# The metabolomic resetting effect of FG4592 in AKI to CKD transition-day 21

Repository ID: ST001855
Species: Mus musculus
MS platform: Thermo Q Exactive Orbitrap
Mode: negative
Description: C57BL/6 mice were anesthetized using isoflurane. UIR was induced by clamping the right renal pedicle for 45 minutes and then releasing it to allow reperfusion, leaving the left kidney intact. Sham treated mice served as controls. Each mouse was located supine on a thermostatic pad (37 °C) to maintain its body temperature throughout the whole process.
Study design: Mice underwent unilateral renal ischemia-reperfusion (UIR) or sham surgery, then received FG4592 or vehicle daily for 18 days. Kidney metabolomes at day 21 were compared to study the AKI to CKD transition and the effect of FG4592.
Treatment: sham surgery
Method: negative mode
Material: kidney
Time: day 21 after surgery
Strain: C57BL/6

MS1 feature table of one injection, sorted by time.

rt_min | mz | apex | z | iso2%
1.37 | 144.029 | 4.8e5 | - | -
1.37 | 145.013 | 4.7e5 | - | -
1.37 | 231.098 | 4.4e5 | - | -
1.37 | 140.985 | 4.2e5 | - | -
1.37 | 260.078 | 4.0e5 | - | -
1.37 | 214.071 | 3.7e5 | - | -
1.37 | 102.018 | 2.5e5 | - | -
1.37 | 302.065 | 2.2e5 | - | -
1.37 | 178.050 | 2.0e5 | - | -
1.37 | 153.018 | 2.0e5 | - | -
1.37 | 173.056 | 1.8e5 | - | -
1.37 | 274.094 | 1.1e5 | - | -
1.39 | 151.025 | 5.8e5 | - | -
1.39 | 321.130 | 5.0e5 | - | -
1.42 | 184.061 | 1.2e5 | - | -
1.44 | 307.115 | 5.7e5 | - | -
1.44 | 307.152 | 5.1e5 | - | -
1.44 | 137.023 | 4.6e5 | - | -
1.44 | 243.061 | 4.0e5 | - | -
1.44 | 260.125 | 4.0e5 | - | -
1.44 | 283.104 | 3.3e5 | - | -
1.46 | 255.060 | 5.6e5 | - | -
1.46 | 296.087 | 5.0e5 | - | -
1.46 | 239.077 | 4.8e5 | - | -
1.46 | 292.987 | 4.1e5 | - | -
1.46 | 142.011 | 3.6e5 | - | -
1.46 | 214.033 | 3.0e5 | - | -
1.46 | 104.952 | 3.0e5 | - | -
1.46 | 112.979 | 2.5e5 | - | -
1.46 | 169.011 | 1.6e5 | - | -
1.48 | 199.069 | 6.1e5 | - | -
1.48 | 325.162 | 4.5e5 | - | -
1.48 | 349.061 | 4.4e5 | - | -
1.48 | 238.932 | 3.3e5 | - | -
1.48 | 172.985 | 3.3e5 | - | -
1.48 | 154.995 | 2.9e5 | - | -
1.48 | 417.049 | 2.7e5 | - | -
1.48 | 322.893 | 2.0e5 | - | -
1.48 | 574.862 | 1.9e5 | - | -
1.48 | 306.919 | 1.9e5 | - | -
